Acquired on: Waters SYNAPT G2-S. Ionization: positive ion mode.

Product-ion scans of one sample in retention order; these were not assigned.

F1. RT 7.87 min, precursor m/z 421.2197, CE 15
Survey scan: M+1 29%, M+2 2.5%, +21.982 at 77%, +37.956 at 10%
m=141.064 h=54; m=197.139 h=73; m=208.974 h=46; m=238.057 h=39; m=310.947 h=40; m=322.115 h=37; m=339.416 h=48; m=360.838 h=100; m=377.938 h=36; m=383.050 h=49

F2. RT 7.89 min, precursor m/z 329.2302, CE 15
m=115.964 h=70; m=161.941 h=96; m=165.870 h=100; m=188.084 h=49; m=209.025 h=49; m=249.074 h=51; m=250.867 h=45; m=251.847 h=81; m=264.808 h=51; m=329.227 h=99

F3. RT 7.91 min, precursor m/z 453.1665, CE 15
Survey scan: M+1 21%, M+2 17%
m=187.008 h=23; m=191.036 h=33; m=249.113 h=24; m=281.146 h=100; m=281.154 h=25; m=324.970 h=24; m=351.357 h=55; m=400.034 h=26; m=442.972 h=31; m=453.168 h=40

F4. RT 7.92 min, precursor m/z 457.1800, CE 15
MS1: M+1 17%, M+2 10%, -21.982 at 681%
m=121.100 h=18; m=184.890 h=15; m=189.885 h=13; m=281.150 h=100; m=282.152 h=28; m=286.696 h=14; m=286.981 h=22; m=312.729 h=14; m=321.678 h=18; m=438.078 h=16

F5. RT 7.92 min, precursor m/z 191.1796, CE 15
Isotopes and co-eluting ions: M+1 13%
m=107.050 h=100; m=111.030 h=36; m=135.044 h=71; m=136.023 h=34; m=148.993 h=26; m=178.083 h=28

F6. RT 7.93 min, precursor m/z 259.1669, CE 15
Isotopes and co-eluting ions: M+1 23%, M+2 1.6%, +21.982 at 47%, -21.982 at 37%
m=104.953 h=92; m=115.057 h=88; m=118.920 h=68; m=125.875 h=100; m=128.060 h=62; m=140.962 h=69; m=141.072 h=76; m=145.927 h=62; m=201.062 h=73; m=213.062 h=69

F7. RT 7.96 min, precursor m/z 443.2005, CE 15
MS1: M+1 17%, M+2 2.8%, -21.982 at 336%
m=148.988 h=28; m=159.121 h=26; m=197.134 h=100; m=213.180 h=35; m=271.142 h=62; m=320.085 h=34; m=341.889 h=29; m=345.744 h=28; m=362.085 h=72; m=423.710 h=34

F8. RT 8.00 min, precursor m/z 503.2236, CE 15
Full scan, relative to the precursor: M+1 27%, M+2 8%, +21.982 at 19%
m=255.132 h=14; m=327.192 h=100; m=329.177 h=19; m=330.243 h=22; m=337.788 h=14; m=416.101 h=12; m=418.235 h=25; m=472.301 h=16; m=484.270 h=13; m=486.271 h=25

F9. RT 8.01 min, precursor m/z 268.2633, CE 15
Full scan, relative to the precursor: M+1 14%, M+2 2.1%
m=109.102 h=82; m=143.075 h=71; m=156.981 h=47; m=157.105 h=100; m=158.044 h=82; m=164.978 h=50; m=165.073 h=74; m=181.020 h=44; m=195.121 h=56; m=235.248 h=47

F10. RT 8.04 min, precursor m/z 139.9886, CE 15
m=102.055 h=71; m=104.867 h=31; m=108.890 h=100; m=112.014 h=29; m=120.062 h=31; m=120.856 h=40; m=121.849 h=69; m=129.014 h=40

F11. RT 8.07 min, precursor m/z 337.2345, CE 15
m=149.960 h=14; m=153.198 h=16; m=163.149 h=20; m=163.986 h=22; m=211.106 h=19; m=277.935 h=34; m=281.131 h=17; m=337.236 h=100

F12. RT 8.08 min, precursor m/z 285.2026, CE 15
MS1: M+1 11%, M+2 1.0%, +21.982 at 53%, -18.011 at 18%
m=107.086 h=37; m=132.047 h=44; m=149.135 h=60; m=161.131 h=40; m=174.862 h=100; m=190.009 h=35; m=200.145 h=38; m=202.859 h=54; m=212.106 h=60; m=285.199 h=38

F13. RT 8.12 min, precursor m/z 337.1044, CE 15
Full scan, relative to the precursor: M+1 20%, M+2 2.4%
m=147.116 h=40; m=186.071 h=85; m=198.912 h=40; m=203.064 h=65; m=209.121 h=38; m=267.208 h=48; m=277.100 h=62; m=285.134 h=54; m=286.130 h=38; m=321.260 h=100

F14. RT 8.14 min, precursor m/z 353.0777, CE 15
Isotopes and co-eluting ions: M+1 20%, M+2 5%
m=151.088 h=41; m=183.116 h=54; m=185.135 h=41; m=193.125 h=50; m=207.122 h=39; m=225.164 h=41; m=253.111 h=45; m=311.127 h=100; m=313.143 h=49; m=339.268 h=39

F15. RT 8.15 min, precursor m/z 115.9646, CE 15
m=102.046 h=100

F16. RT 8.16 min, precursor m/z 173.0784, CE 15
m=105.072 h=37; m=122.015 h=81; m=132.088 h=73; m=133.065 h=83; m=143.063 h=31; m=144.080 h=42; m=173.078 h=100

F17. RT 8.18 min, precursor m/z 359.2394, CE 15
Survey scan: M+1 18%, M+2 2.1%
m=138.859 h=3; m=179.227 h=3; m=205.220 h=3; m=211.929 h=4; m=265.761 h=3; m=268.061 h=3; m=286.113 h=4; m=329.116 h=3; m=332.324 h=3; m=359.240 h=100

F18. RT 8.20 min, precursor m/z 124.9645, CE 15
m=124.085 h=100

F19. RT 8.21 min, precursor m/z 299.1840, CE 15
m=105.072 h=90; m=118.953 h=83; m=161.074 h=67; m=165.978 h=62; m=180.109 h=100; m=245.221 h=100; m=265.023 h=83; m=273.974 h=62; m=285.226 h=67; m=299.185 h=66

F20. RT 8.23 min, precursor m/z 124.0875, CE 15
m=109.040 h=38; m=113.034 h=100; m=117.002 h=29; m=124.086 h=31

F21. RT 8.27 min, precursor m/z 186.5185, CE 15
m=146.100 h=77; m=172.088 h=100

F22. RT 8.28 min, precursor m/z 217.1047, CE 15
m=115.057 h=47; m=135.102 h=51; m=143.073 h=63; m=145.077 h=100; m=148.121 h=67; m=153.977 h=35; m=157.147 h=74; m=175.123 h=53; m=201.129 h=44

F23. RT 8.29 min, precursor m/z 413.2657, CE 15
m=121.029 h=93; m=134.097 h=80; m=153.065 h=77; m=186.909 h=87; m=205.103 h=90; m=343.123 h=80; m=371.997 h=77; m=385.140 h=100; m=397.178 h=87; m=413.268 h=63

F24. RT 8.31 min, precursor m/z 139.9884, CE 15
m=100.916 h=50; m=113.065 h=53; m=124.988 h=100; m=133.948 h=93; m=136.936 h=80; m=136.949 h=100; m=137.169 h=80

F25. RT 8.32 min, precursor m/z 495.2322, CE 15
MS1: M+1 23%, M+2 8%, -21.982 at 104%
m=178.082 h=78; m=184.070 h=69; m=184.892 h=65; m=186.910 h=86; m=350.169 h=73; m=415.460 h=95; m=461.370 h=63; m=462.407 h=78; m=485.930 h=52; m=495.232 h=100

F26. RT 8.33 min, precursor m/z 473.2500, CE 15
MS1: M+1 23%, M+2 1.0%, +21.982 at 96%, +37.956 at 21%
m=119.082 h=100; m=176.119 h=81; m=195.901 h=59; m=217.081 h=64; m=230.140 h=88; m=305.803 h=59; m=327.208 h=69; m=352.129 h=69; m=357.141 h=54; m=362.762 h=86

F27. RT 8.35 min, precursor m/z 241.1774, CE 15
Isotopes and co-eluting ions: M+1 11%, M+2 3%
m=110.063 h=100; m=156.045 h=69; m=162.102 h=72; m=163.006 h=91; m=195.070 h=88; m=197.096 h=47; m=198.109 h=50; m=201.102 h=47; m=202.078 h=56; m=223.056 h=91

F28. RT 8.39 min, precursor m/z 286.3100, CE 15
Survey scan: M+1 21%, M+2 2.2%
m=115.054 h=68; m=149.135 h=70; m=170.103 h=40; m=198.932 h=38; m=203.072 h=40; m=205.855 h=43; m=225.084 h=64; m=227.204 h=100; m=249.138 h=40; m=265.047 h=40

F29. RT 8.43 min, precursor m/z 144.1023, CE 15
m=120.079 h=79; m=128.047 h=84; m=144.100 h=100

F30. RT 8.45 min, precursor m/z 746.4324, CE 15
m=247.163 h=10; m=400.390 h=11; m=422.716 h=34; m=513.106 h=17; m=574.184 h=10; m=581.120 h=10; m=618.915 h=11; m=658.589 h=14; m=663.420 h=12; m=746.429 h=100

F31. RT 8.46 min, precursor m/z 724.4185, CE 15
m=227.201 h=10; m=361.405 h=10; m=383.242 h=17; m=389.894 h=36; m=464.039 h=7; m=595.202 h=9; m=667.242 h=14; m=674.169 h=8; m=691.974 h=7; m=724.418 h=100

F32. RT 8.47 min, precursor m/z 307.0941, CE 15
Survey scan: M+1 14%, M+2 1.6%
m=144.026 h=56; m=148.088 h=54; m=157.087 h=56; m=166.086 h=100; m=173.076 h=46; m=182.071 h=73; m=205.098 h=51; m=215.087 h=49; m=265.239 h=51; m=291.150 h=59

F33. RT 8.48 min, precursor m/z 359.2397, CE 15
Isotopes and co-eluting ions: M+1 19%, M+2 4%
m=117.068 h=6; m=119.086 h=13; m=131.085 h=5; m=166.892 h=8; m=184.891 h=6; m=188.037 h=7; m=240.278 h=6; m=250.113 h=7; m=282.192 h=8; m=359.239 h=100

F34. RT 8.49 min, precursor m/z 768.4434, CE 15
m=129.992 h=100; m=226.949 h=6; m=284.835 h=8; m=309.121 h=6; m=320.846 h=6; m=430.748 h=8; m=594.664 h=7; m=639.369 h=7; m=761.843 h=6; m=768.447 h=41

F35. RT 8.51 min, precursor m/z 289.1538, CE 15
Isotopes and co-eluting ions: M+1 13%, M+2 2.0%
m=103.935 h=86; m=104.115 h=100; m=157.097 h=77; m=160.990 h=75; m=179.051 h=77; m=209.247 h=82; m=241.049 h=84; m=250.313 h=82; m=265.111 h=93; m=277.815 h=93

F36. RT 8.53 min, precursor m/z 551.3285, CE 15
m=177.010 h=14; m=186.887 h=13; m=239.941 h=12; m=240.855 h=11; m=255.230 h=9; m=500.711 h=10; m=518.511 h=10; m=528.805 h=14; m=530.973 h=12; m=551.330 h=100

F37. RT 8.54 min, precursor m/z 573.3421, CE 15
m=175.111 h=49; m=283.259 h=89; m=287.141 h=39; m=319.384 h=52; m=376.094 h=41; m=406.453 h=48; m=412.272 h=55; m=509.241 h=48; m=550.820 h=44; m=573.346 h=100

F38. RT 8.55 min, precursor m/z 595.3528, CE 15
m=237.008 h=100; m=356.803 h=6; m=386.922 h=5; m=404.046 h=7; m=419.272 h=10; m=445.272 h=7; m=453.706 h=7; m=483.231 h=6; m=573.976 h=9; m=575.983 h=9

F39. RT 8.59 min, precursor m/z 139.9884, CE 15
m=100.959 h=100; m=115.052 h=68

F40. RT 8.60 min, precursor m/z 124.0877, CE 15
m=124.089 h=100

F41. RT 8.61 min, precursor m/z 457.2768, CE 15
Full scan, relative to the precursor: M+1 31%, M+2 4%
m=117.073 h=39; m=184.892 h=80; m=186.908 h=33; m=189.091 h=57; m=200.916 h=41; m=239.087 h=100; m=244.216 h=38; m=322.787 h=35; m=329.101 h=35; m=369.836 h=30

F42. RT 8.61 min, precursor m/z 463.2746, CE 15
m=140.067 h=16; m=192.027 h=20; m=198.963 h=22; m=200.858 h=14; m=203.034 h=14; m=281.897 h=16; m=301.199 h=16; m=317.255 h=16; m=377.183 h=23; m=463.274 h=100

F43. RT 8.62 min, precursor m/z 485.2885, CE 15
m=128.956 h=46; m=171.118 h=74; m=172.957 h=39; m=202.883 h=60; m=286.839 h=49; m=312.191 h=51; m=339.372 h=49; m=351.772 h=60; m=382.742 h=52; m=485.288 h=100

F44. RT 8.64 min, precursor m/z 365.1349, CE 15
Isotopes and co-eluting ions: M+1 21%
m=220.962 h=3; m=237.260 h=3; m=243.095 h=3; m=250.725 h=5; m=255.820 h=4; m=275.901 h=3; m=283.114 h=7; m=312.802 h=3; m=355.921 h=3; m=365.134 h=100

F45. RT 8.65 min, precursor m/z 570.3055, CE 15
m=123.989 h=10; m=199.097 h=10; m=271.143 h=9; m=290.178 h=14; m=314.856 h=10; m=398.070 h=9; m=452.038 h=16; m=542.310 h=21; m=551.570 h=19; m=570.308 h=100

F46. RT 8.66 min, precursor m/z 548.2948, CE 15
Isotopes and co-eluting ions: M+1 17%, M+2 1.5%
m=245.896 h=9; m=249.260 h=8; m=303.052 h=7; m=384.223 h=11; m=404.113 h=11; m=406.140 h=7; m=454.091 h=40; m=465.241 h=10; m=509.037 h=7; m=548.294 h=100

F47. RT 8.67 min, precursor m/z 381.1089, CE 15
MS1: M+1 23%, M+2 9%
m=121.101 h=26; m=125.037 h=17; m=126.880 h=16; m=140.002 h=21; m=171.060 h=17; m=175.082 h=13; m=177.018 h=14; m=288.091 h=100; m=288.842 h=16; m=337.142 h=12

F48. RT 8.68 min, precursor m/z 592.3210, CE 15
m=236.241 h=31; m=237.000 h=41; m=252.878 h=33; m=289.070 h=88; m=320.722 h=37; m=375.201 h=35; m=419.214 h=33; m=496.061 h=41; m=531.897 h=35; m=592.321 h=100

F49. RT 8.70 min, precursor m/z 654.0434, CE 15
m=187.906 h=17; m=222.754 h=8; m=363.164 h=6; m=368.940 h=11; m=376.775 h=5; m=391.876 h=34; m=416.716 h=19; m=488.328 h=6; m=569.414 h=5; m=654.050 h=100

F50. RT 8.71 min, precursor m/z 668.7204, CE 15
m=397.216 h=7; m=422.226 h=5; m=456.759 h=6; m=478.243 h=5; m=633.854 h=5; m=636.051 h=6; m=644.368 h=5; m=647.355 h=6; m=654.320 h=5; m=668.723 h=100

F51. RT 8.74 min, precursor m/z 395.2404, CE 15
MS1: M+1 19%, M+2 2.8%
m=131.048 h=36; m=195.070 h=27; m=208.014 h=59; m=222.929 h=38; m=227.106 h=46; m=240.102 h=25; m=270.885 h=25; m=303.074 h=23; m=349.229 h=61; m=395.238 h=100

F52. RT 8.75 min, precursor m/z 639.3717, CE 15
m=309.122 h=10; m=383.191 h=9; m=386.197 h=11; m=566.001 h=10; m=595.336 h=9; m=602.551 h=12; m=615.677 h=15; m=624.662 h=9; m=629.653 h=12; m=639.374 h=100

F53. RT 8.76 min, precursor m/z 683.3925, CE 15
m=184.882 h=76; m=341.203 h=41; m=397.718 h=73; m=480.795 h=100; m=495.249 h=48; m=557.298 h=41; m=589.990 h=75; m=634.693 h=58; m=648.767 h=42; m=653.885 h=51

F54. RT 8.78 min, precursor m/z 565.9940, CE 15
m=107.918 h=2; m=197.767 h=2; m=361.180 h=3; m=447.371 h=3; m=474.965 h=2; m=484.264 h=2; m=507.276 h=3; m=536.368 h=3; m=560.296 h=3; m=565.994 h=100

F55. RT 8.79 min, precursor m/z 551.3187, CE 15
m=419.231 h=2; m=463.255 h=2; m=475.849 h=2; m=483.219 h=2; m=509.608 h=5; m=522.623 h=2; m=529.353 h=2; m=533.908 h=2; m=539.276 h=3; m=551.318 h=100

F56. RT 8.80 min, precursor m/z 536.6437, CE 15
m=229.104 h=1; m=315.176 h=2; m=395.720 h=1; m=416.916 h=1; m=458.403 h=2; m=490.785 h=1; m=494.602 h=1; m=507.778 h=1; m=525.026 h=1; m=536.645 h=100

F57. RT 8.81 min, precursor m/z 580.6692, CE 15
m=252.874 h=6; m=470.251 h=6; m=505.458 h=6; m=536.637 h=7; m=536.650 h=18; m=551.988 h=7; m=552.314 h=8; m=576.403 h=8; m=578.863 h=9; m=580.670 h=100

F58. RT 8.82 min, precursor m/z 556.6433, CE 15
m=171.117 h=26; m=216.835 h=41; m=311.286 h=34; m=311.298 h=25; m=424.790 h=27; m=433.215 h=27; m=486.272 h=31; m=536.647 h=84; m=536.977 h=100; m=543.917 h=32

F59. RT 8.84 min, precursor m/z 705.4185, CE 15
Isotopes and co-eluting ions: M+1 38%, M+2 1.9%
m=304.929 h=1; m=485.260 h=1; m=662.365 h=1; m=662.863 h=1; m=705.419 h=100

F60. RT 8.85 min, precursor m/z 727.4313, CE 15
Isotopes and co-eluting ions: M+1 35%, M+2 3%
m=463.248 h=1; m=570.799 h=1; m=581.359 h=1; m=581.831 h=1; m=661.400 h=2; m=661.893 h=1; m=684.384 h=1; m=692.896 h=1; m=698.891 h=1; m=727.432 h=100

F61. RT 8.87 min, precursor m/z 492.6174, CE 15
m=213.160 h=38; m=227.203 h=100; m=228.203 h=30; m=245.190 h=30; m=287.148 h=69; m=365.439 h=46; m=372.438 h=29; m=414.979 h=31; m=461.943 h=38; m=463.249 h=29

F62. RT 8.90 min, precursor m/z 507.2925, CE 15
m=139.989 h=7; m=151.020 h=8; m=241.244 h=10; m=287.145 h=9; m=292.230 h=8; m=313.117 h=13; m=418.333 h=18; m=444.748 h=8; m=489.507 h=13; m=507.294 h=100

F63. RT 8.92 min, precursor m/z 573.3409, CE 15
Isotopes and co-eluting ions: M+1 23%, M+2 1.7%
m=155.069 h=1; m=181.093 h=1; m=229.101 h=1; m=317.067 h=1; m=332.174 h=1; m=463.253 h=1; m=495.718 h=1; m=530.793 h=1; m=544.821 h=1; m=573.342 h=100

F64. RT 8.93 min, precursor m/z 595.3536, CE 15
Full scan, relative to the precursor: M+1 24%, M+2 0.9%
m=184.889 h=1; m=271.148 h=2; m=449.804 h=1; m=482.397 h=2; m=510.166 h=1; m=513.274 h=2; m=528.930 h=1; m=542.507 h=1; m=547.026 h=1; m=595.353 h=100

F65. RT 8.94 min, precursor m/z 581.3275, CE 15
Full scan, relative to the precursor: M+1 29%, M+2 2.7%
m=186.888 h=7; m=243.106 h=7; m=393.910 h=15; m=451.232 h=7; m=468.004 h=8; m=507.305 h=7; m=547.336 h=9; m=550.822 h=6; m=551.325 h=22; m=581.326 h=100

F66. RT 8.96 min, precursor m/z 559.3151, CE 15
m=164.034 h=32; m=185.082 h=30; m=253.039 h=31; m=278.022 h=29; m=422.169 h=29; m=493.777 h=33; m=506.562 h=56; m=529.316 h=100; m=536.635 h=65; m=559.321 h=44

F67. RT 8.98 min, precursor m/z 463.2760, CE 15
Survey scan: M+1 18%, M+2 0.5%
m=113.117 h=1; m=134.921 h=1; m=171.076 h=1; m=215.089 h=2; m=243.119 h=2; m=287.145 h=2; m=288.313 h=1; m=375.200 h=1; m=445.065 h=2; m=463.275 h=100

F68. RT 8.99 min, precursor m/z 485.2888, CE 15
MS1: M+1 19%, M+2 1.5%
m=175.150 h=2; m=359.205 h=1; m=363.413 h=2; m=403.241 h=2; m=409.420 h=1; m=419.249 h=1; m=427.734 h=2; m=454.881 h=1; m=457.220 h=2; m=485.288 h=100

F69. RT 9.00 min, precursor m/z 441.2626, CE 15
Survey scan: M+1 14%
m=171.064 h=3; m=243.125 h=2; m=271.157 h=4; m=325.966 h=3; m=388.130 h=2; m=391.199 h=3; m=397.328 h=4; m=419.223 h=2; m=435.197 h=2; m=441.262 h=100

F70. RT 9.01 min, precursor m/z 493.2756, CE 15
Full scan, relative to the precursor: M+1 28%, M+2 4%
m=106.068 h=60; m=138.094 h=96; m=264.759 h=91; m=280.271 h=53; m=316.189 h=53; m=361.017 h=62; m=375.311 h=76; m=402.203 h=60; m=449.217 h=100; m=463.273 h=53

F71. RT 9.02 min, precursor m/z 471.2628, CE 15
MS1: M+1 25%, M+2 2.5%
m=154.968 h=65; m=186.910 h=67; m=202.994 h=74; m=228.233 h=65; m=244.213 h=100; m=288.144 h=54; m=303.025 h=48; m=312.029 h=57; m=320.854 h=59; m=345.240 h=50

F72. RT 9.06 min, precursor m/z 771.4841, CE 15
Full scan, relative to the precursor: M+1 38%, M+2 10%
m=111.081 h=1; m=378.738 h=1; m=472.196 h=1; m=484.703 h=1; m=507.267 h=1; m=561.436 h=1; m=590.649 h=1; m=705.747 h=1; m=738.428 h=1; m=771.484 h=100

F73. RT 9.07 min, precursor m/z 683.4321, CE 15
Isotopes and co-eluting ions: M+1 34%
m=199.094 h=1; m=419.224 h=1; m=597.313 h=1; m=597.329 h=1; m=683.432 h=100

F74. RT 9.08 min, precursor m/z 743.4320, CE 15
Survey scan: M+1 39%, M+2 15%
m=377.850 h=3; m=534.797 h=3; m=541.464 h=6; m=660.557 h=3; m=669.372 h=4; m=698.659 h=5; m=712.899 h=3; m=712.933 h=6; m=718.071 h=3; m=743.431 h=100

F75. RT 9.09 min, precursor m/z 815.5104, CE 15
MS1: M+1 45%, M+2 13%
m=156.951 h=2; m=158.963 h=1; m=204.954 h=1; m=424.180 h=1; m=484.941 h=1; m=559.822 h=2; m=706.241 h=1; m=773.060 h=1; m=789.441 h=1; m=815.509 h=100

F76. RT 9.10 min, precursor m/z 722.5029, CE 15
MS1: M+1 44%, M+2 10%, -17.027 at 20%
m=125.956 h=37; m=131.070 h=37; m=150.180 h=45; m=150.977 h=34; m=158.190 h=36; m=247.202 h=78; m=292.235 h=68; m=558.330 h=35; m=706.473 h=36; m=722.493 h=100

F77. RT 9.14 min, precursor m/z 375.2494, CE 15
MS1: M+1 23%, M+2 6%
m=134.062 h=5; m=146.982 h=4; m=157.102 h=6; m=175.128 h=5; m=182.044 h=3; m=183.116 h=4; m=236.818 h=4; m=249.104 h=4; m=375.245 h=71; m=375.252 h=100

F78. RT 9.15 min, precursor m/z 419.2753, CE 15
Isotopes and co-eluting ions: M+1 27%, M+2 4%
m=159.054 h=4; m=191.041 h=5; m=209.029 h=5; m=253.169 h=4; m=269.119 h=4; m=277.137 h=4; m=293.134 h=5; m=305.235 h=6; m=353.141 h=4; m=419.277 h=100

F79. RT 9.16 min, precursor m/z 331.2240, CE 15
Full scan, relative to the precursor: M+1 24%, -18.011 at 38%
m=104.059 h=100; m=148.996 h=53; m=200.766 h=47; m=229.197 h=67; m=233.137 h=44; m=240.893 h=39; m=258.158 h=78; m=292.238 h=39; m=303.161 h=44; m=323.924 h=50

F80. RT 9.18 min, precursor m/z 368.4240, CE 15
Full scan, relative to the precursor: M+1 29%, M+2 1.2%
m=135.907 h=6; m=183.178 h=4; m=194.833 h=4; m=247.723 h=4; m=276.013 h=5; m=283.813 h=4; m=306.043 h=5; m=340.678 h=5; m=368.419 h=43; m=368.425 h=100

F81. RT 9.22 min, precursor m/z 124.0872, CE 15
m=122.084 h=100

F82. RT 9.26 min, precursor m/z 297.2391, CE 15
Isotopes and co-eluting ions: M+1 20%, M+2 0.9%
m=123.832 h=89; m=195.781 h=75; m=215.873 h=90; m=236.919 h=61; m=256.131 h=46; m=266.970 h=44; m=274.929 h=56; m=288.704 h=52; m=295.135 h=45; m=297.238 h=100

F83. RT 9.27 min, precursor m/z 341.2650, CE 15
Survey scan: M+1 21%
m=176.157 h=4; m=188.141 h=3; m=223.173 h=4; m=226.118 h=5; m=227.063 h=3; m=241.125 h=5; m=265.717 h=3; m=298.169 h=3; m=301.070 h=4; m=341.265 h=100

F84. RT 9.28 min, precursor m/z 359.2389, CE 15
m=115.057 h=7; m=134.099 h=9; m=138.992 h=13; m=169.053 h=5; m=196.963 h=5; m=197.968 h=7; m=240.176 h=5; m=285.972 h=10; m=327.038 h=9; m=359.239 h=100

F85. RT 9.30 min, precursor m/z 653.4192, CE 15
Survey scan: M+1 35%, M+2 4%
m=144.931 h=9; m=311.292 h=5; m=345.909 h=5; m=414.187 h=5; m=449.824 h=5; m=550.194 h=9; m=553.302 h=7; m=568.181 h=6; m=600.792 h=5; m=653.423 h=100

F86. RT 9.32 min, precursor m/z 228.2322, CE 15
m=100.054 h=64; m=106.063 h=71; m=119.072 h=59; m=124.125 h=55; m=126.849 h=95; m=142.085 h=93; m=146.074 h=54; m=155.858 h=73; m=197.789 h=100; m=224.082 h=57

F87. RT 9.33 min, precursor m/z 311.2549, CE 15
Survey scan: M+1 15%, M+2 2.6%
m=125.077 h=83; m=136.086 h=43; m=173.108 h=46; m=185.888 h=66; m=197.974 h=100; m=211.059 h=78; m=236.968 h=63; m=251.237 h=44; m=264.174 h=63; m=311.253 h=96

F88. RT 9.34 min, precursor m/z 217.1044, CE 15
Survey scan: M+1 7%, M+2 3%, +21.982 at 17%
m=115.057 h=95; m=128.062 h=100; m=131.084 h=55; m=135.115 h=39; m=147.082 h=46; m=158.098 h=43; m=176.070 h=50; m=177.147 h=50; m=204.080 h=39; m=217.103 h=46

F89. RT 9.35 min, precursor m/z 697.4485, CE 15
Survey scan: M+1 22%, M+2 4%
m=166.080 h=9; m=304.846 h=11; m=514.974 h=14; m=520.075 h=9; m=640.922 h=9; m=641.359 h=26; m=680.891 h=12; m=693.181 h=11; m=697.438 h=30; m=697.451 h=100

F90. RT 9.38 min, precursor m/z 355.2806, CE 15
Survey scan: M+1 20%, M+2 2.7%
m=148.965 h=11; m=172.976 h=9; m=202.139 h=12; m=232.129 h=8; m=280.732 h=11; m=311.200 h=8; m=333.229 h=8; m=337.124 h=13; m=340.219 h=23; m=355.281 h=100

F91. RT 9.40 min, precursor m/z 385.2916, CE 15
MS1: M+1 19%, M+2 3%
m=103.086 h=1; m=139.946 h=1; m=262.738 h=1; m=290.687 h=1; m=312.890 h=1; m=318.146 h=1; m=326.195 h=1; m=373.706 h=1; m=382.387 h=1; m=385.292 h=100

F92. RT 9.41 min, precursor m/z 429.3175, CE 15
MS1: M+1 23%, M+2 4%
m=170.943 h=2; m=185.847 h=2; m=187.975 h=2; m=211.025 h=2; m=228.808 h=2; m=288.020 h=4; m=311.294 h=8; m=396.106 h=2; m=414.471 h=3; m=429.318 h=100

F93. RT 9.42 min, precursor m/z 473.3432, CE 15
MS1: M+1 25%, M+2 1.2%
m=200.866 h=16; m=241.142 h=9; m=248.877 h=7; m=281.910 h=8; m=294.811 h=10; m=368.108 h=9; m=430.292 h=7; m=434.171 h=10; m=435.904 h=10; m=473.346 h=100

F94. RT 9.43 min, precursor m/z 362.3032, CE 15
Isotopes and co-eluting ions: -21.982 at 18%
m=142.047 h=19; m=203.047 h=25; m=203.135 h=24; m=273.241 h=20; m=276.125 h=35; m=294.149 h=71; m=306.082 h=45; m=322.167 h=19; m=329.786 h=29; m=362.304 h=100

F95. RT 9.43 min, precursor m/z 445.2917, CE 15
m=111.044 h=62; m=181.154 h=64; m=184.983 h=68; m=193.045 h=76; m=222.912 h=60; m=302.823 h=58; m=312.073 h=52; m=361.164 h=100; m=377.900 h=70; m=411.150 h=70

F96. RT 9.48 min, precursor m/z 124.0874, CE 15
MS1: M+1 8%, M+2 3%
m=104.888 h=21; m=112.078 h=16; m=117.831 h=27; m=124.086 h=100

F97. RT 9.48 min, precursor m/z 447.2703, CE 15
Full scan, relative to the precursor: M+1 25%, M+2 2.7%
m=106.953 h=9; m=118.089 h=12; m=126.055 h=11; m=220.113 h=15; m=252.831 h=11; m=270.896 h=15; m=324.811 h=9; m=331.889 h=15; m=372.245 h=9; m=447.272 h=100

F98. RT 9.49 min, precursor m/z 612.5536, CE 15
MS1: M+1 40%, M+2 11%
m=152.021 h=43; m=255.231 h=71; m=268.996 h=46; m=281.054 h=46; m=283.266 h=100; m=287.161 h=71; m=339.310 h=47; m=360.206 h=49; m=362.765 h=54; m=590.351 h=69

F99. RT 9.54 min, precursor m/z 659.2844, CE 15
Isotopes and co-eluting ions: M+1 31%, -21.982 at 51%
m=223.033 h=49; m=359.901 h=46; m=388.810 h=45; m=393.213 h=56; m=410.146 h=65; m=424.939 h=51; m=532.767 h=69; m=618.335 h=67; m=641.376 h=59; m=659.277 h=100

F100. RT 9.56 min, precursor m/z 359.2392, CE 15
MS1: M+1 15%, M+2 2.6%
m=168.894 h=6; m=214.162 h=4; m=257.134 h=2; m=261.124 h=3; m=268.300 h=3; m=271.145 h=5; m=275.047 h=3; m=282.278 h=6; m=299.920 h=3; m=359.239 h=100

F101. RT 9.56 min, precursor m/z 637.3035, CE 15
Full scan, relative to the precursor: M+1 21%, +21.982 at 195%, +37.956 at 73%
m=184.890 h=27; m=200.094 h=16; m=232.772 h=15; m=283.261 h=100; m=296.912 h=24; m=362.756 h=17; m=412.693 h=19; m=438.453 h=16; m=558.545 h=25; m=609.299 h=18

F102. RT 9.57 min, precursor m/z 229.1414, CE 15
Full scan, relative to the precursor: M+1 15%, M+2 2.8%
m=119.087 h=100; m=128.050 h=47; m=142.088 h=44; m=151.042 h=49; m=170.085 h=51; m=174.126 h=31; m=175.043 h=28; m=187.110 h=28; m=187.122 h=44; m=201.139 h=47

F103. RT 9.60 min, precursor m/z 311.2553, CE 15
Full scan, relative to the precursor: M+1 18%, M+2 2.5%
m=118.921 h=14; m=181.826 h=10; m=185.850 h=6; m=237.953 h=6; m=242.240 h=6; m=267.760 h=12; m=297.275 h=6; m=303.735 h=7; m=304.104 h=12; m=311.255 h=100

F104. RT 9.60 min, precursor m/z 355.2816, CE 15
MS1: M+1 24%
m=103.075 h=3; m=133.101 h=2; m=176.062 h=2; m=271.962 h=2; m=274.100 h=2; m=276.828 h=4; m=283.861 h=2; m=302.285 h=2; m=343.230 h=2; m=355.281 h=100

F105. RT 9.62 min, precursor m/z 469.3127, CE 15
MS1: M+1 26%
m=163.000 h=18; m=189.084 h=24; m=200.865 h=33; m=314.246 h=16; m=318.868 h=15; m=343.070 h=27; m=361.980 h=19; m=433.319 h=12; m=436.469 h=14; m=469.308 h=100

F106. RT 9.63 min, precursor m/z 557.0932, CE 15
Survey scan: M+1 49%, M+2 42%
m=135.005 h=47; m=182.898 h=61; m=216.839 h=100; m=217.836 h=71; m=286.838 h=65; m=389.028 h=98; m=410.244 h=71; m=478.744 h=80; m=524.346 h=49; m=557.092 h=78

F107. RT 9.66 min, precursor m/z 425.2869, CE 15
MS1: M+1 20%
m=120.055 h=3; m=176.035 h=4; m=205.011 h=4; m=212.805 h=4; m=296.074 h=3; m=315.115 h=3; m=316.126 h=6; m=328.927 h=3; m=389.707 h=3; m=425.287 h=100

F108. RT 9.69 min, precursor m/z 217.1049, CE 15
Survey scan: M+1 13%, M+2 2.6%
m=107.062 h=42; m=115.053 h=60; m=121.077 h=38; m=123.086 h=60; m=144.078 h=82; m=165.074 h=54; m=189.073 h=40; m=201.088 h=46; m=204.111 h=100; m=217.101 h=70

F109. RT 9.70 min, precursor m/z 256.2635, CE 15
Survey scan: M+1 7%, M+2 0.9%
m=127.058 h=58; m=143.086 h=85; m=150.108 h=92; m=160.095 h=39; m=173.107 h=66; m=181.090 h=56; m=186.103 h=37; m=187.121 h=56; m=188.096 h=100; m=191.086 h=71

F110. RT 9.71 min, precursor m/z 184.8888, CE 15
m=103.057 h=79; m=109.102 h=62; m=119.061 h=79; m=134.071 h=44; m=143.154 h=100; m=144.081 h=41; m=147.089 h=38; m=155.059 h=100; m=170.119 h=38; m=172.088 h=48

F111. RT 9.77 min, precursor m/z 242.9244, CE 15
m=114.093 h=42; m=145.051 h=52; m=146.072 h=60; m=163.089 h=77; m=172.085 h=75; m=177.132 h=62; m=184.886 h=58; m=196.088 h=40; m=204.133 h=100; m=224.118 h=38

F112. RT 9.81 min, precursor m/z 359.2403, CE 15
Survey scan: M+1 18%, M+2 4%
m=119.084 h=10; m=150.056 h=11; m=226.914 h=12; m=233.958 h=19; m=264.080 h=10; m=268.302 h=12; m=279.971 h=14; m=343.305 h=14; m=359.236 h=100; m=359.244 h=88

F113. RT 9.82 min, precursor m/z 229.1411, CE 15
m=106.107 h=19; m=110.086 h=20; m=136.074 h=16; m=146.074 h=15; m=148.087 h=70; m=159.090 h=14; m=185.106 h=16; m=196.073 h=18; m=197.093 h=21; m=229.139 h=100

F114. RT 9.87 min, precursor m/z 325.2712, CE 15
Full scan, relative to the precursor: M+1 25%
m=108.937 h=58; m=128.003 h=32; m=189.151 h=33; m=201.049 h=28; m=202.172 h=36; m=232.200 h=29; m=256.711 h=30; m=257.155 h=36; m=319.679 h=28; m=325.274 h=100

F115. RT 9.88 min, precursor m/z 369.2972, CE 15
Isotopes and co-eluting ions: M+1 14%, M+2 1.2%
m=143.081 h=8; m=200.970 h=6; m=224.066 h=7; m=234.236 h=7; m=253.078 h=11; m=254.203 h=7; m=271.146 h=7; m=304.131 h=10; m=349.111 h=7; m=369.296 h=100

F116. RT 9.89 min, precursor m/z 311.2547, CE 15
m=188.914 h=51; m=195.080 h=60; m=195.095 h=49; m=213.079 h=53; m=224.960 h=42; m=237.101 h=76; m=244.183 h=62; m=293.029 h=100; m=296.111 h=60; m=311.254 h=47

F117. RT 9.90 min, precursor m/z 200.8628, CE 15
m=100.074 h=60; m=136.086 h=54; m=142.076 h=100; m=155.158 h=83; m=160.100 h=57; m=161.105 h=83; m=174.095 h=69; m=174.102 h=49; m=186.122 h=80; m=189.103 h=74

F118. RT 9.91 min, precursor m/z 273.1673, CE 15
m=120.084 h=28; m=130.068 h=23; m=134.072 h=41; m=149.018 h=38; m=152.121 h=28; m=162.132 h=34; m=169.033 h=24; m=180.959 h=27; m=185.096 h=28; m=273.167 h=100
